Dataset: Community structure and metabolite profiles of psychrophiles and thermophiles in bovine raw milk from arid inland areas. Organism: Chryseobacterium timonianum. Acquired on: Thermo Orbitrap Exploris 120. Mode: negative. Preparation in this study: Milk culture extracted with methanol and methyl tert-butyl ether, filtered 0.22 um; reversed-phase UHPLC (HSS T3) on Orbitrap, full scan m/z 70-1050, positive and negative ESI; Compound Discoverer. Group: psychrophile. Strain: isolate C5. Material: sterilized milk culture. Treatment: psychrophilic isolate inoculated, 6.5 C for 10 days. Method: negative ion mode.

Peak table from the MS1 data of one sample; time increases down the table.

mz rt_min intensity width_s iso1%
558.3483 5.33 1.7e5 2 35
333.1360 5.33 1.6e5 2 -
604.3943 5.33 1.4e5 2 29
703.2184 5.33 1.4e5 2 45
395.1063 5.33 1.0e5 2 -
316.7796 5.33 9.0e4 2 28
585.2915 5.33 7.6e4 2 -
214.8598 5.33 7.4e4 4 -
349.1920 5.33 7.3e4 2 -
328.1693 5.33 6.1e4 4 -
379.1288 5.33 5.9e4 2 -
122.0251 5.33 5.6e4 114 -
699.2928 5.33 5.3e4 4 61
451.1771 5.33 5.2e4 3 -
531.1191 5.33 4.5e4 3 -
363.1160 5.33 4.5e4 2 -
130.9989 5.33 4.0e4 48 -
575.3423 5.33 3.9e4 2 -
763.1847 5.33 3.3e4 1 -
701.3851 5.33 3.3e4 2 -
376.8577 5.33 2.9e4 8 -
427.1115 5.33 2.9e4 2 -
407.2477 5.33 2.8e4 8 -
178.0513 5.33 2.8e4 3 -
234.8205 5.33 2.8e4 2 -
179.9893 5.33 2.7e4 9 -
640.0019 5.33 1.7e4 5 -
553.2863 5.34 2.3e5 2 24
397.0786 5.34 2.0e5 2 21
685.2081 5.34 1.4e5 2 53
522.2504 5.34 1.3e5 2 27
277.1815 5.34 1.3e5 3 -
576.3635 5.34 1.1e5 2 -
553.2019 5.34 1.0e5 2 44
805.2323 5.34 9.8e4 2 68
323.1071 5.34 8.8e4 2 -
315.8946 5.34 8.4e4 48 -
561.0993 5.34 7.8e4 2 36
563.3092 5.34 7.0e4 2 -
350.1257 5.34 6.9e4 3 -
597.4244 5.34 5.5e4 3 -
199.8514 5.34 5.2e4 6 -
442.1960 5.34 4.9e4 8 -
363.0790 5.34 4.8e4 2 -
607.2657 5.34 4.3e4 2 -
483.1210 5.34 3.9e4 2 -
464.9994 5.34 3.7e4 2 -
330.1664 5.34 3.1e4 2 -
658.2487 5.34 3.0e4 3 -
721.3648 5.34 2.8e4 2 -
230.9867 5.34 2.7e4 4 -
138.8904 5.34 2.3e4 2 -
454.1954 5.34 1.7e4 4 -
469.2245 5.34 1.6e4 2 -
359.0846 5.34 1.2e5 33 -
405.0660 5.34 7.9e4 3 -
356.0197 5.34 4.5e4 8 -
218.8528 5.34 4.4e4 3 -
699.3703 5.34 4.2e4 2 -
675.4016 5.34 4.0e4 2 -
657.2455 5.34 3.1e4 5 -
134.8917 5.34 3.1e4 5 -
437.0715 5.34 2.7e4 5 -
489.1785 5.34 2.7e4 3 -
238.8922 5.34 2.5e4 13 -
238.0838 5.34 2.0e4 9 -
183.0052 5.34 2.0e4 9 -
114.0200 5.34 2.0e4 9 -
162.0493 5.34 1.7e4 7 -
419.0515 5.35 3.5e4 17 -
118.9331 5.35 3.1e4 25 -
394.8683 5.35 3.0e4 7 -
127.8977 5.35 2.7e4 28 -
115.0040 5.35 2.3e4 9 -
424.1857 5.35 2.0e4 4 -
183.1031 5.35 1.6e4 3 -
319.0488 5.35 5.6e4 2 -
434.1981 5.35 5.4e4 4 40
309.1537 5.35 3.9e4 9 -
551.1504 5.35 3.1e4 2 -
474.0397 5.35 3.0e4 13 -
255.9686 5.35 2.3e4 9 -
314.8963 5.35 2.1e4 4 -
377.2892 5.35 2.1e4 8 -
287.2233 5.35 1.8e4 2 -
241.1813 5.35 1.7e4 5 -
311.2235 5.36 8.5e4 10 -
166.0513 5.36 6.8e4 4 -
275.0419 5.36 6.3e4 3 -
318.8881 5.36 4.2e4 8 -
355.1116 5.36 2.1e4 2 -
182.9939 5.36 2.0e4 1 -
334.0515 5.36 1.9e4 12 -
151.0404 5.36 1.8e4 4 -
164.0357 5.36 1.7e4 2 -
433.2143 5.36 7.0e4 3 34
496.2101 5.36 3.4e4 3 -
130.0513 5.36 2.1e4 4 -
483.0479 5.36 1.9e4 3 -
253.0936 5.36 1.8e4 6 -
298.8802 5.36 1.8e4 4 -
573.3602 5.36 1.8e4 6 -
459.0096 5.37 8.8e4 38 -
594.9646 5.37 7.9e4 2 -
570.3326 5.37 4.0e4 3 -
300.9997 5.37 3.0e4 12 -
393.1019 5.37 2.3e4 16 -
535.0035 5.37 2.2e4 5 -
442.2401 5.37 2.1e4 5 -
159.9395 5.37 1.9e4 2 -
303.0037 5.37 1.7e4 3 -
200.9867 5.37 1.6e4 5 -
466.0577 5.37 2.0e4 7 -
451.2133 5.38 1.8e5 2 27
118.9271 5.38 7.2e4 2 -
112.9554 5.38 3.4e4 14 -
298.0478 5.38 2.6e4 3 -
447.2196 5.38 2.1e4 7 -
194.8946 5.38 2.0e4 5 -
197.0221 5.38 1.9e4 4 -
593.0643 5.38 1.7e4 2 -
509.2547 5.38 1.6e4 2 -
849.1893 5.38 5.7e4 3 -
635.1265 5.38 3.2e4 4 -
377.0864 5.38 3.0e4 10 -
256.0945 5.38 2.8e4 48 -
799.0651 5.38 2.4e4 3 -
382.1313 5.38 2.3e4 2 -
500.0559 5.38 2.2e4 2 -
587.3273 5.38 2.0e4 7 -
698.1240 5.38 1.6e4 2 -
487.3441 5.38 1.6e4 1 -
211.0990 5.38 1.6e4 3 -
114.9344 5.39 1.3e5 7 -
473.0390 5.39 7.7e4 31 -
459.0456 5.39 2.6e4 13 -
472.2072 5.39 2.2e4 3 -
138.9710 5.39 1.7e4 4 -
309.1728 5.39 1.5e4 2 -
443.2088 5.39 1.2e5 11 32
699.1404 5.39 5.6e4 3 -
315.0585 5.39 2.6e4 3 -
210.9322 5.39 2.1e4 9 -
801.1718 5.40 1.1e5 2 26
193.0874 5.40 1.0e5 3 -
554.9986 5.40 2.8e4 5 -
971.1854 5.40 2.6e4 4 -
198.9547 5.40 1.7e4 1 -
367.1921 5.40 4.0e4 3 -
591.0611 5.40 3.6e4 2 -
537.9886 5.40 3.2e4 11 -
355.1588 5.40 2.4e4 9 -
795.4565 5.40 2.3e4 2 -
735.0532 5.40 1.9e4 2 -
275.0542 5.40 1.8e4 2 -
155.0102 5.40 1.6e4 5 -
762.1355 5.41 2.2e4 2 -
421.1665 5.41 2.0e4 6 -
116.0356 5.41 1.6e4 5 -
457.2246 5.41 4.4e4 2 -
523.2034 5.41 2.2e4 3 -
405.2319 5.41 2.0e4 6 -
501.2139 5.41 1.7e4 2 -
383.0718 5.42 1.3e5 3 -
467.2623 5.42 3.3e4 3 -
641.2686 5.42 2.0e4 4 -
271.1206 5.42 1.8e4 8 -
409.2461 5.42 1.6e4 2 -
685.4701 5.42 1.6e4 2 -
507.2623 5.42 4.9e4 3 38
387.1152 5.42 3.3e4 18 -
256.8469 5.42 3.0e4 9 -
822.5799 5.42 2.8e4 8 -
700.5305 5.42 1.6e4 6 -
440.2430 5.43 6.7e4 3 25
321.2110 5.43 2.7e4 2 -
182.9938 5.43 1.9e4 2 -
177.0409 5.43 1.9e4 6 -
213.0562 5.43 1.8e4 3 -
169.0147 5.43 1.4e5 78 -
536.9878 5.43 5.4e4 31 -
522.2026 5.43 4.5e4 3 -
269.0284 5.43 4.4e4 56 -
553.2680 5.43 3.3e4 2 -
330.9992 5.43 2.4e4 12 -
658.0140 5.43 1.9e4 5 -
114.9351 5.44 1.1e5 2 -
118.9272 5.44 7.9e4 3 -
450.2717 5.44 3.5e4 3 -
255.1971 5.44 2.9e4 8 -
246.8870 5.44 2.0e4 9 -
340.9589 5.44 1.9e4 7 -
406.9789 5.44 1.7e4 4 -
803.5643 5.44 1.7e4 2 -
488.2019 5.44 1.7e4 6 -
918.5247 5.44 5.0e4 3 43
533.1383 5.44 4.2e4 12 -
286.9870 5.44 2.4e4 34 -
323.1546 5.44 2.0e4 2 -
275.1694 5.45 5.4e4 2 -
438.2009 5.45 1.9e4 3 -
827.5668 5.45 1.7e4 4 -
138.8904 5.45 2.1e4 3 -
134.8920 5.45 2.0e4 2 -
889.6745 5.45 1.7e4 2 -
603.0721 5.45 1.6e4 3 -
451.1772 5.46 6.8e4 3 -
469.2357 5.46 5.2e4 3 34
737.1599 5.46 2.6e4 5 -
487.3440 5.46 2.1e4 3 -
198.0048 5.46 1.8e4 2 -
383.1873 5.46 9.5e4 3 25
913.2028 5.46 4.5e4 3 -
555.1344 5.46 3.1e4 2 -
522.0673 5.46 2.3e4 11 -
379.2692 5.46 2.3e4 5 -
607.1514 5.46 2.1e4 3 -
273.9725 5.47 6.3e4 53 -
331.2498 5.47 2.4e4 5 -
469.2583 5.47 2.3e4 3 -
791.2863 5.47 2.2e4 2 -
183.0303 5.47 2.1e4 14 -
288.0455 5.47 2.1e4 2 -
562.0260 5.47 1.7e4 1 -
199.1345 5.47 1.6e4 5 -
828.5762 5.47 1.6e4 5 -
930.6107 5.47 1.6e4 3 -
258.0502 5.47 1.4e5 2 -
477.0206 5.47 8.6e4 21 -
489.2145 5.47 7.9e4 3 33
285.0658 5.47 7.0e4 3 -
279.1639 5.47 2.7e4 2 -
330.9197 5.47 2.7e4 20 -
518.2048 5.47 2.6e4 3 -
653.1631 5.47 2.6e4 9 -
629.1730 5.47 2.5e4 5 -
321.1748 5.47 2.5e4 1 -
299.0992 5.47 2.3e4 9 -
338.9855 5.47 2.2e4 2 -
182.9938 5.47 2.0e4 3 -
143.0354 5.47 2.0e4 4 -
399.2760 5.47 1.8e4 5 -
173.0823 5.47 1.8e4 6 -
201.9066 5.47 1.8e4 10 -
182.0099 5.47 1.7e4 7 -
215.0332 5.47 1.6e4 3 -
224.0276 5.47 1.9e5 2 -
225.0257 5.47 1.4e5 3 -
424.1857 5.47 3.8e4 5 -
602.0725 5.47 3.4e4 15 -
381.2084 5.47 3.3e4 4 -
491.1864 5.47 2.2e4 3 -
399.1461 5.47 2.2e4 7 -
689.1402 5.47 2.2e4 7 -
276.9323 5.47 1.9e4 7 -
501.0558 5.48 1.7e5 24 -
271.0619 5.48 1.4e5 3 15
865.1851 5.48 9.7e4 2 37
323.1694 5.48 8.9e4 9 -
389.1895 5.48 7.0e4 2 -
932.5415 5.48 2.8e4 3 -
573.1452 5.48 2.8e4 3 -
479.0192 5.48 2.2e4 10 -
641.2690 5.48 2.2e4 5 -
329.1533 5.48 2.1e4 3 -
376.8576 5.48 1.6e4 2 -
599.0442 5.48 6.1e4 23 -
419.1853 5.48 3.6e4 2 -
350.0405 5.48 2.8e4 16 -
855.6618 5.48 2.4e4 10 -
405.2318 5.48 2.1e4 3 -
446.2242 5.48 2.1e4 4 -
527.1143 5.48 1.9e4 10 -
200.9868 5.48 1.8e4 2 -
485.1828 5.48 1.7e4 2 -
269.2129 5.49 1.4e5 4 19
460.0107 5.49 3.5e4 29 -
257.2129 5.49 2.4e4 9 -
118.9272 5.49 7.5e4 9 -
270.9769 5.49 3.0e4 19 -
446.2047 5.49 2.4e4 2 -
151.0405 5.49 2.4e4 12 -
429.1570 5.49 2.3e4 2 -
577.1845 5.49 2.0e4 11 -
597.0459 5.50 1.2e5 36 -
453.2292 5.50 6.1e4 2 -
763.1523 5.50 4.6e4 2 -
407.0877 5.50 4.1e4 26 -
447.2302 5.50 3.5e4 1 -
442.1048 5.50 2.4e4 5 -
429.1966 5.50 1.9e4 11 -
153.0197 5.50 4.1e4 45 -
601.3392 5.50 2.8e4 4 -
483.0485 5.50 2.7e4 8 -
410.2060 5.50 2.4e4 5 -
483.2795 5.50 2.0e4 12 -
458.1910 5.50 1.8e4 4 -
165.0197 5.51 8.4e4 76 -
315.2548 5.51 5.0e4 3 -
657.0129 5.51 3.3e4 23 56
114.9367 5.51 2.0e4 3 -
560.3114 5.51 1.9e4 9 -
835.6218 5.51 1.8e4 2 -
863.0765 5.51 1.7e4 2 -
180.9897 5.51 1.7e4 9 -
554.1801 5.51 3.5e4 25 -
381.2249 5.51 2.5e4 3 -
929.6079 5.51 2.5e4 10 -
287.2236 5.51 2.4e4 2 -
827.5663 5.51 2.3e4 2 -
573.3596 5.51 1.7e4 2 -
369.1278 5.52 7.4e4 5 -
177.0924 5.52 6.8e4 3 -
243.1971 5.52 6.8e4 5 -
397.2028 5.52 4.1e4 5 -
775.2753 5.52 3.2e4 4 -
292.8374 5.52 3.2e4 8 -
409.1364 5.52 2.5e4 2 -
238.0839 5.52 2.1e4 10 -
317.7798 5.52 2.0e4 3 -
623.0426 5.52 2.0e4 7 -
196.8858 5.52 1.9e4 2 -
212.1044 5.52 1.8e4 9 -
375.1817 5.52 1.6e4 1 -
301.2392 5.52 1.6e4 3 -
379.1921 5.52 1.7e5 5 -
379.1569 5.52 1.5e5 3 23
623.3464 5.52 1.3e5 2 29
502.0570 5.52 8.0e4 21 -
191.1081 5.52 5.3e4 3 -
441.1275 5.52 4.8e4 4 -
605.0321 5.52 4.0e4 16 -
607.1205 5.52 3.5e4 3 -
471.3492 5.52 3.5e4 3 -
568.2713 5.52 3.4e4 3 -
348.0120 5.52 3.2e4 11 -
234.8204 5.52 3.2e4 5 -
535.1998 5.52 2.4e4 2 -
473.1831 5.52 2.1e4 10 -
853.2521 5.52 2.0e4 2 -
283.1924 5.52 2.0e4 2 -
152.0356 5.52 1.9e4 5 -
115.0040 5.52 1.9e4 3 -
659.0111 5.52 1.6e4 3 -
671.2628 5.53 1.6e5 5 48
791.2878 5.53 1.3e5 5 77
645.3285 5.53 8.4e4 2 34
485.1349 5.53 6.0e4 3 37
396.1469 5.53 5.8e4 3 -
321.2206 5.53 5.5e4 2 -
386.2554 5.53 4.7e4 3 -
478.0213 5.53 4.6e4 2 -
371.1247 5.53 3.8e4 4 -
183.0119 5.53 2.8e4 2 -
216.8474 5.53 2.3e4 4 -
255.9686 5.53 1.7e4 3 -
211.0988 5.53 1.6e4 4 -
427.2148 5.53 1.4e5 3 28
451.0872 5.53 7.7e4 3 38
644.9619 5.53 7.5e4 2 -
643.4451 5.53 4.4e4 3 -
503.1934 5.53 2.8e4 4 -
114.0564 5.53 2.6e4 17 -
394.8684 5.53 2.6e4 4 -
691.5390 5.53 2.4e4 2 -
852.2530 5.53 2.3e4 1 -
116.9217 5.53 1.8e4 12 -
277.1815 5.54 9.4e4 3 -
279.1641 5.54 6.3e4 2 -
380.1954 5.54 4.9e4 3 -
213.8802 5.54 4.2e4 27 -
599.2228 5.54 3.0e4 5 -
699.1394 5.54 3.0e4 4 -
154.9477 5.54 2.9e4 5 -
286.9869 5.54 2.5e4 6 -
288.0447 5.54 2.5e4 2 -
515.1233 5.54 2.1e4 4 -
807.5956 5.54 1.9e4 4 -
421.1665 5.54 1.7e4 3 -
529.3186 5.54 4.3e4 2 -
509.1712 5.54 3.5e4 12 -
700.5310 5.54 2.6e4 4 -
405.2322 5.54 2.4e4 3 -
143.0354 5.54 2.3e4 3 -
146.9615 5.54 2.1e4 2 -
479.1173 5.54 2.0e4 3 -
399.2763 5.54 2.0e4 3 -
488.2018 5.55 3.9e4 10 -
257.0701 5.55 2.1e4 1 -
561.3071 5.55 2.1e4 9 -
355.1586 5.55 2.0e4 2 -
136.8991 5.55 1.6e4 5 -
300.2549 5.55 3.9e4 3 -
257.1763 5.55 3.4e4 3 -
433.1939 5.55 2.8e4 11 -
607.1505 5.55 1.8e4 1 -
123.9024 5.56 1.2e5 41 -
293.2128 5.56 4.5e4 5 -
439.1341 5.56 2.5e4 3 -
377.2580 5.56 2.4e4 5 -
